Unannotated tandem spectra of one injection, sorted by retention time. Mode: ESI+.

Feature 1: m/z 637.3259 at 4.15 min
344.173:100  637.323:52  343.164:45  345.178:24  469.257:18  512.238:16  470.261:7  346.186:4  513.244:4  271.150:4  120.081:3  468.244:3

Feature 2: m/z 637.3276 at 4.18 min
344.175:100  343.167:32  637.324:26  469.258:23  345.177:23  512.242:15  70.066:13  513.241:7  470.265:6  180.098:6  175.029:5  340.154:4

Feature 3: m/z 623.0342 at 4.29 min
623.031:100  540.006:88  477.991:38  558.017:28  393.971:18  475.995:15  455.990:15  415.971:12  541.007:10  413.978:10  331.956:7  351.962:7  457.983:7  289.945:5

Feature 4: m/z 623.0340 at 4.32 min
623.032:100  540.006:87  477.989:28  558.018:26  455.990:14  475.994:14  393.970:13  415.972:13  541.008:8  413.977:8  331.954:6  457.982:6  351.958:5  395.966:5

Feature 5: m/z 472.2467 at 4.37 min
180.100:100  303.168:20  181.108:15  347.160:13  116.071:7  348.168:7  301.151:6  124.077:6  133.103:5  470.321:5  142.938:5  168.068:5  182.110:4  275.104:4

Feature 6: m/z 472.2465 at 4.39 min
180.102:100  181.105:21  347.159:14  303.168:11  348.162:7  233.067:4  168.066:4  86.097:4  124.072:4  179.099:4

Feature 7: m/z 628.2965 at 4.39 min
468.249:100  593.332:85  469.253:39  594.340:37  344.176:31  628.292:31  470.260:21  180.099:11  301.156:11  595.331:9  330.165:8  345.172:8  343.168:6  450.239:6

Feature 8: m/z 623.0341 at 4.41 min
623.031:100  540.006:85  477.988:35  558.017:25  468.249:20  455.988:17  475.995:16  393.972:15  593.332:13  413.976:9  415.971:9  331.956:8  541.007:7  469.252:6

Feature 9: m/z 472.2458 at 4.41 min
180.103:100  181.105:14  347.158:11  303.173:7  168.065:6  179.092:6  348.161:6  346.144:5  182.105:4  210.163:4

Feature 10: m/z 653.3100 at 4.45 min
617.330:100  492.245:50  618.329:45  493.257:23  202.083:17  367.167:13  327.170:11  595.348:11  368.171:8  470.268:8  634.299:8  328.172:7  190.084:7  494.266:6

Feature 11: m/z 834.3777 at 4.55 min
180.102:100  530.198:24  305.188:17  181.106:10  531.199:9  306.191:4  532.193:3

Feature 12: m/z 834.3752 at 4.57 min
180.102:100  305.186:30  530.196:24  181.108:10  531.203:9  306.191:6

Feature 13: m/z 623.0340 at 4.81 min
623.032:100  540.006:86  477.989:28  558.016:26  475.994:17  455.987:14  393.974:14  413.979:10  541.007:9  415.971:9  331.953:8  289.943:6  351.963:5  457.986:4

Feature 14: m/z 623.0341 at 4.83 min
623.033:100  540.005:85  477.989:32  558.016:31  475.994:21  393.973:16  455.989:16  541.007:11  415.974:10  413.975:8  331.957:7  457.985:5  269.937:4  478.990:4

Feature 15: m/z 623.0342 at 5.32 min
623.032:100  540.006:81  477.988:31  558.017:24  393.969:14  475.995:14  415.977:13  455.987:12  541.012:10  413.979:9  331.956:7  478.986:5  457.984:4

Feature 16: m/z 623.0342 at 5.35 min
623.031:100  540.006:85  477.990:35  558.016:33  475.994:21  455.987:18  393.969:17  413.980:12  415.974:11  331.954:9  541.007:9  457.981:6  353.957:6  289.945:5

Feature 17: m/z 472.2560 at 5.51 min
176.107:100  177.112:23  220.134:7  120.043:5  119.084:3  214.171:3  399.333:3  470.354:3

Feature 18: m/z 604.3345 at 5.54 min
176.107:100  177.113:13  220.133:5  176.072:3  265.146:3

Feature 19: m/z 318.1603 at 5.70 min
180.102:100  242.068:38  206.049:33  224.060:19  162.058:8  181.107:8  123.040:8  126.094:8  259.127:6  102.087:6  83.091:6  207.050:6  110.068:6  243.071:5

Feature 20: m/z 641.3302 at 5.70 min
337.151:100  224.067:69  641.324:30  349.149:28  315.167:17  338.156:16  225.068:14  212.064:8  316.170:8  514.244:5  180.101:5  621.316:5  216.100:4  339.141:4

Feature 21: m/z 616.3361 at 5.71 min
315.168:100  327.168:47  202.085:24  316.172:15  180.102:11  510.227:7  328.169:6  148.076:4  325.149:4

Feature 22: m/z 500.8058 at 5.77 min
176.107:100  164.070:14  177.111:11  103.076:7  147.101:6  413.267:6  220.131:5  89.059:5  133.088:4  239.088:4

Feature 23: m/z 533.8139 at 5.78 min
176.108:100  177.110:18  465.258:5  531.361:5  147.102:5  133.087:4  237.113:4  325.156:4  490.169:4  513.216:4

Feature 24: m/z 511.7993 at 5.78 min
176.107:100  177.112:12  465.251:3  211.063:3  103.076:3  175.026:3

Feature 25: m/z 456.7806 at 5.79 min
176.107:100  177.110:12  164.072:12  220.133:7  147.102:3

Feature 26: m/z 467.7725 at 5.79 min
176.107:100  177.111:17  164.071:4

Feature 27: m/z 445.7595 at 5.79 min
176.107:100  177.111:16  164.071:4  103.077:3

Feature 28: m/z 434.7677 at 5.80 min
176.108:100  164.072:16  177.111:12  103.078:5  433.233:3  414.303:3

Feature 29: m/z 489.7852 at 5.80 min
176.107:100  177.112:12  456.747:5  103.073:4  113.061:3  187.152:3  195.135:3

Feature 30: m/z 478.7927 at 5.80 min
176.107:100  177.111:19  103.075:10  164.070:7  179.068:4  147.105:4  220.137:4  165.074:4  221.137:4  381.314:4  134.090:3  133.085:3  441.100:3  238.111:3

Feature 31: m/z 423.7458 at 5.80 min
176.108:100  177.109:10  220.134:5  164.071:4

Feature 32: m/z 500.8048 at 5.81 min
176.107:100  177.111:13  499.253:10  89.059:10  133.088:8  311.144:7  164.076:6  499.304:5

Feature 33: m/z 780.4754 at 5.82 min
176.108:100  177.111:16  220.131:12  178.113:3

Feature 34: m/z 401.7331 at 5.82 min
176.107:100  177.111:15  164.072:4  123.080:3  97.065:3

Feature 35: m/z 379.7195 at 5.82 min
176.107:100  220.131:9  177.112:9  164.072:9  120.046:8  377.152:4  377.233:3

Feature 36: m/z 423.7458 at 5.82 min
176.107:100  177.116:8  123.040:6  293.135:5  137.059:3  211.067:3

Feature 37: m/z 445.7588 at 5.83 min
176.107:100  177.112:19  121.064:5  201.167:5  197.082:4

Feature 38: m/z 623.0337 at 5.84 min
623.031:100  540.006:71  477.991:19  558.019:18  475.993:12  455.987:11  393.971:11  541.013:9  415.972:9  413.974:8  176.108:8  559.021:5  351.958:5  331.953:3

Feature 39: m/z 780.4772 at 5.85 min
357.280:100  176.106:86  177.114:16  375.292:16  358.285:13  195.105:8  321.273:7  780.479:6  195.136:6  221.131:6  295.155:5

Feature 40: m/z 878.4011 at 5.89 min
308.126:100  309.130:23  326.140:14  593.259:4  327.139:4

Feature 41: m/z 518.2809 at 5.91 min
431.249:100  449.257:60  467.267:43  413.238:43  432.249:29  450.259:25  414.241:21  395.223:14  176.107:13  468.273:11  451.260:8  235.133:6  416.279:4  495.259:4

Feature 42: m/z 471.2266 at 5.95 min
435.248:100  413.265:43  436.255:19  80.949:13  437.260:13  448.227:8  414.273:7  429.231:5  450.252:5  469.289:5

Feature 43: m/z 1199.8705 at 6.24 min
807.575:100  415.283:67  808.578:51  416.286:18  809.580:14  433.293:8  810.583:3

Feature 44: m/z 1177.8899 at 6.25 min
785.593:100  357.280:83  786.596:51  375.290:44  358.283:22  787.600:16  376.293:12  767.583:11  393.301:8  768.587:5  359.287:3

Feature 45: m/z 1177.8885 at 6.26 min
785.593:100  357.280:72  786.596:50  375.290:37  358.283:18  787.599:15  767.583:10  376.294:9  393.301:6  768.586:5

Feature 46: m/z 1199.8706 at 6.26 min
807.575:100  415.283:85  808.578:52  416.286:22  809.581:15  433.293:10  417.289:3

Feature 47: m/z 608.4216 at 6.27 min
357.280:100  358.284:28  608.415:12  449.254:9  412.777:7  412.274:7  403.267:6  431.251:6  359.283:6  339.266:5  599.415:4  421.779:4  467.274:4  599.905:4

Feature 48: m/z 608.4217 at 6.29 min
357.280:100  358.283:16  431.246:9  608.421:9  449.256:7  403.267:6  412.274:4  467.265:4  359.288:4  421.278:3  195.139:3  412.778:3

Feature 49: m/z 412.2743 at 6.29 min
357.278:100  358.280:23  397.311:16  339.269:9  215.178:8  247.169:7  195.141:7  275.201:6  147.119:6  119.087:5  359.289:5  249.183:4  161.131:4  289.219:4

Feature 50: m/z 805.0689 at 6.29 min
415.282:100  416.285:22  433.294:13  608.418:8  608.920:6  434.295:3

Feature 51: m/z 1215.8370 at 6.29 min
823.539:100  824.541:53  829.557:15  825.552:14  826.539:3  415.282:3  437.267:3

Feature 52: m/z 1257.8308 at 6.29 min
473.240:100  865.532:43  475.237:31  474.245:29  866.537:26  867.528:16  476.240:8  868.528:8  829.551:7  473.321:6  869.546:4  397.844:4

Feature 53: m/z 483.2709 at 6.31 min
437.265:100  438.265:22  435.246:10  436.251:10  223.095:8  439.276:7  123.042:6  177.090:5  145.102:5  149.095:4

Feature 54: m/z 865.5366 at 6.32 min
473.241:100  473.325:46  475.240:37  474.324:25  471.229:19  474.247:18  471.316:9  437.260:8  476.243:7  472.313:5  209.072:4  472.224:4  475.332:4  438.263:4

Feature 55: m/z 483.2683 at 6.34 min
437.265:100  438.270:30  435.248:11  123.041:8  439.273:7  237.109:7  161.129:6  79.056:6  109.103:5  123.084:5  121.063:5  181.049:5

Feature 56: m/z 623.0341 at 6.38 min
623.033:100  540.006:90  477.989:34  558.018:25  455.986:18  393.971:15  475.997:14  541.007:10  415.975:10  331.954:9  413.976:8  125.993:5  351.960:5  353.955:4

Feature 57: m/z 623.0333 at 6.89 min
623.032:100  540.007:87  477.987:38  558.016:32  475.994:20  393.973:17  415.973:13  541.004:11  455.990:11  331.953:10  457.984:8  289.946:6  413.975:5  559.022:5

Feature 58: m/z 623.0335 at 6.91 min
623.031:100  540.006:87  477.990:33  558.014:28  393.971:19  475.993:17  455.989:16  415.975:12  541.010:10  413.977:9  331.953:6  351.956:5  478.987:5  457.981:5

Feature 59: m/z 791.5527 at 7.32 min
451.273:100  791.545:73  433.265:61  415.250:33  452.275:26  434.268:9  421.262:9  359.289:9  416.259:6  789.396:5  453.282:4  235.124:4  295.116:4  470.302:4

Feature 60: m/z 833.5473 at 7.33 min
457.247:100  80.948:34  458.251:31  459.245:30  460.245:10  311.145:4  82.947:4  451.277:4  433.257:4  227.100:4  209.077:4  236.141:4  791.513:4  355.181:4

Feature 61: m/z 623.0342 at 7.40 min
623.031:100  540.006:81  477.988:34  558.017:29  475.998:20  393.968:17  415.969:11  455.986:11  413.977:9  541.007:8  331.954:8  351.958:7  457.982:5  478.984:4

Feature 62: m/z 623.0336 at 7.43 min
623.032:100  540.006:98  477.991:43  558.016:34  393.972:21  455.989:18  475.995:15  331.953:11  415.978:10  413.978:10  541.009:10  478.986:6  559.017:6  353.956:6

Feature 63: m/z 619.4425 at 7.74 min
540.006:100  477.991:30  558.019:30  619.439:26  393.974:18  415.976:11  476.003:11  455.988:10  541.014:8  289.947:7  457.980:6  353.954:5  395.969:4  352.940:4

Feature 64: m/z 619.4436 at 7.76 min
540.008:100  477.989:30  558.017:27  393.974:24  619.436:17  475.990:16  455.988:16  415.972:12  413.978:10  541.012:10  457.983:9  351.961:5  333.947:4  478.984:4

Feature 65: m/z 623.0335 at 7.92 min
623.031:100  540.006:83  477.989:30  558.018:21  475.995:18  393.971:13  455.990:13  413.975:12  415.976:9  541.010:9  331.951:8  457.982:7  289.942:5  395.968:5

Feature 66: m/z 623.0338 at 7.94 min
623.032:100  540.006:86  477.989:35  558.019:28  475.993:22  455.987:19  393.968:14  415.975:13  413.979:13  541.013:9  351.960:7  331.954:7  353.954:6  291.941:5

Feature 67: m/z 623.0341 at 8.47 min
623.033:100  540.006:86  558.016:34  477.992:29  455.988:20  475.996:17  393.969:16  415.973:15  413.978:14  351.961:11  541.011:10  289.948:7  331.955:6  329.959:6

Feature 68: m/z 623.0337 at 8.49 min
623.031:100  540.006:69  477.987:33  558.016:29  475.995:17  455.990:15  415.972:12  393.971:11  541.012:9  331.953:7  413.981:7  457.979:6  351.965:5  245.940:5

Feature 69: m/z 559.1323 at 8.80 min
559.133:100  123.041:19  197.079:11  501.386:7  226.950:5  253.136:5  83.057:5  175.041:5

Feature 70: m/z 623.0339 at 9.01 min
623.031:100  540.008:82  477.991:32  558.018:25  475.993:16  393.974:13  455.986:13  541.004:12  413.974:10  415.976:10  331.954:9  351.959:7  373.965:6  457.979:5

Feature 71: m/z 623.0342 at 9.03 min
623.033:100  540.008:68  558.019:24  477.989:23  393.971:14  475.995:12  415.976:10  541.008:9  331.957:8  455.979:8  204.978:5  457.985:4  478.990:4  333.945:4

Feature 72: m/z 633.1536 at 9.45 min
633.151:100  158.964:4  137.057:4  631.449:4  198.082:3  195.098:3  226.949:3  299.157:3  153.050:3  279.123:3  123.041:2  200.953:2  191.026:2  90.979:2

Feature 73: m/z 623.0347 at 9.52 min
540.009:100  623.033:95  558.017:33  477.992:28  393.971:17  475.993:16  455.988:15  413.974:13  415.975:12  123.043:11  541.014:9  351.961:8  457.987:8  331.956:6

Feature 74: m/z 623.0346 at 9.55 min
623.032:100  540.007:81  477.990:30  558.019:24  475.991:17  415.975:15  455.990:14  541.008:14  393.974:13  413.979:10  351.963:8  331.955:6  395.970:6  478.984:5

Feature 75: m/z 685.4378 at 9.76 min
685.438:100  295.149:15  226.950:14  123.040:9  238.114:9  237.109:9  200.951:9  195.102:7  90.978:7  137.060:7  217.124:6  683.328:6  216.924:6  252.880:6

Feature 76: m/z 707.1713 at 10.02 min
707.169:100  200.954:16  226.951:10  211.094:8  123.043:8  237.110:7  336.928:7  285.140:6  267.118:6  197.079:5  311.134:5  333.249:5  251.130:4  158.964:4

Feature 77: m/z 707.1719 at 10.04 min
707.173:100  200.954:12  226.953:8  216.924:7  197.079:6  123.041:5  253.107:5  193.078:4  158.962:4  90.976:4  705.457:3  307.143:3  221.111:3  312.145:3

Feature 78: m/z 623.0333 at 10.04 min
540.004:100  623.030:95  558.023:31  477.984:30  455.988:20  475.988:15  226.951:14  541.009:13  393.975:12  415.976:11  223.097:9  289.946:7  90.976:7  305.132:7

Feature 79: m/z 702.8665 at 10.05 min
701.346:100  430.913:91  226.954:77  700.540:37  253.102:33  699.346:31  432.917:30  371.101:30  699.290:28  362.930:27  137.057:26  90.978:26  700.308:26  384.168:25

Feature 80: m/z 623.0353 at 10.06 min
623.031:100  540.007:87  558.015:35  477.989:30  475.993:24  455.988:22  415.973:14  393.974:12  413.973:12  351.964:12  226.952:11  123.042:8  541.009:7  621.417:6

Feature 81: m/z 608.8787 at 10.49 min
200.952:100  226.953:22  193.083:19  90.978:16  158.966:15  181.082:12  251.122:11  125.020:11  267.120:10  336.931:10  235.131:10  283.115:9  219.102:9  279.117:8

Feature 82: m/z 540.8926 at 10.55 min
200.953:100  123.042:19  195.100:13  64.978:12  539.284:12  267.122:11  163.076:11  237.116:10  253.107:8  256.263:8  539.239:8  538.270:7  197.080:7  349.203:7

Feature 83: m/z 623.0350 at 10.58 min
623.034:100  540.007:63  477.992:37  558.021:30  475.992:24  216.923:21  226.955:19  158.964:18  455.983:18  90.977:18  200.951:15  123.042:15  393.970:14  237.111:13

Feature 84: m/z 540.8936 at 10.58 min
200.954:100  336.926:34  539.279:30  226.951:24  181.084:24  538.271:21  235.129:13  123.043:12  539.229:11  223.095:9  137.058:9  253.100:9  211.091:8  268.970:8

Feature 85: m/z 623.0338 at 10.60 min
623.028:100  540.005:89  477.986:36  226.952:32  558.017:22  455.983:21  475.993:19  541.015:16  413.985:15  216.925:15  197.081:14  90.977:11  621.422:10  331.956:9

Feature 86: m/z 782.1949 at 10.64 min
782.189:100  226.953:30  123.041:12  200.949:11  218.923:8  367.171:7  216.922:7  310.925:7  237.121:6  351.176:6  337.169:6  780.484:6  349.202:6  365.195:6

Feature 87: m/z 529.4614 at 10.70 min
529.458:100  200.953:31  90.977:27  158.964:22  226.951:16  527.446:8  211.090:8  64.977:7  123.047:7  137.056:6  197.079:6  255.121:6  295.144:5  209.079:5

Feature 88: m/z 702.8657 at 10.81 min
226.952:100  362.925:28  158.965:19  237.111:12  137.054:12  216.922:10  294.939:8  205.046:8  323.143:8  430.910:7  123.044:6  219.101:6  671.412:5  335.183:5

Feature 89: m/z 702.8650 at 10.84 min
226.951:100  200.950:22  362.930:14  123.041:12  699.569:11  158.964:10  294.938:9  430.912:7  90.978:7  227.960:7  305.128:6  347.259:6  699.319:6  216.927:5

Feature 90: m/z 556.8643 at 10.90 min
90.978:100  216.921:92  226.951:92  123.042:89  193.087:61  237.112:53  137.058:41  158.965:36  293.138:32  218.920:31  181.085:31  267.125:30  124.047:29  200.954:27

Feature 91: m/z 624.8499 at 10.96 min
622.028:100  623.029:20  226.951:12  540.006:10  216.924:5  558.013:5  200.950:5  158.965:4  123.042:3  218.920:3

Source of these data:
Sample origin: Homo sapiens
MS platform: maXis
Preparation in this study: Stool extracted overnight at 4 C in 70% methanol with sulfamethoxazole standard, diluted 1:4; Kinetex C18 UPLC, Bruker maxis qTOF, positive mode, data-dependent MS2.
Study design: Stool and serum metabolomes of patients with inflammatory bowel disease (Crohn's disease, ulcerative colitis) and healthy controls were profiled by untargeted LC-MS/MS. The design compares disease groups and sample types to find molecular signatures of Crohn's disease location and severity.
Material: feces
Clinical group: healthy
Data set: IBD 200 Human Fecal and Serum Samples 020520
